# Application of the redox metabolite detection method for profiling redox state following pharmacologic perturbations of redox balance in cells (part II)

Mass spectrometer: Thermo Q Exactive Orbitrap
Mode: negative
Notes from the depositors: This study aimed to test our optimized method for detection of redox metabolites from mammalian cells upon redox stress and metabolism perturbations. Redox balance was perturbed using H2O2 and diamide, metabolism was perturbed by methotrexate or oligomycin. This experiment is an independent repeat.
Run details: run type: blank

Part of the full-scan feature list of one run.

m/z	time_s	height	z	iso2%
198.005	937	1.5e4	-	-
119.035	939	2.1e4	-	-
114.056	939	1.7e4	-	-
164.940	939	1.6e4	-	-
225.150	939	1.4e4	-	-
166.041	941	2.3e4	-	-
297.886	941	1.7e4	-	-
304.901	941	1.7e4	-	-
232.937	941	1.7e4	-	-
117.056	941	1.5e4	-	-
428.826	943	1.6e4	-	-
274.925	946	2.9e4	-	-
316.883	946	1.6e4	-	-
242.914	946	1.5e4	-	-
125.061	948	2.2e4	-	-
154.088	948	2.2e4	-	-
242.176	948	1.9e4	-	-
140.036	948	1.7e4	-	-
235.905	948	1.6e4	-	-
354.879	950	2.8e4	-	-
194.940	950	2.2e4	-	-
238.889	950	2.0e4	-	-
227.129	950	1.8e4	-	-
344.854	950	1.8e4	-	-
103.999	950	1.6e4	-	-
272.019	950	1.5e4	-	-
121.066	950	1.5e4	-	-
138.942	952	2.0e4	-	-
163.077	952	1.6e4	-	-
410.837	952	1.5e4	-	-
330.870	952	1.4e4	-	-
305.995	952	1.4e4	-	-
143.035	954	2.2e4	-	-
198.005	954	1.9e4	-	-
300.905	954	1.6e4	-	-
290.017	954	1.5e4	-	-
185.119	957	3.1e4	-	-
164.940	957	1.5e4	-	-
199.098	959	2.7e4	-	-
117.056	959	1.7e4	-	-
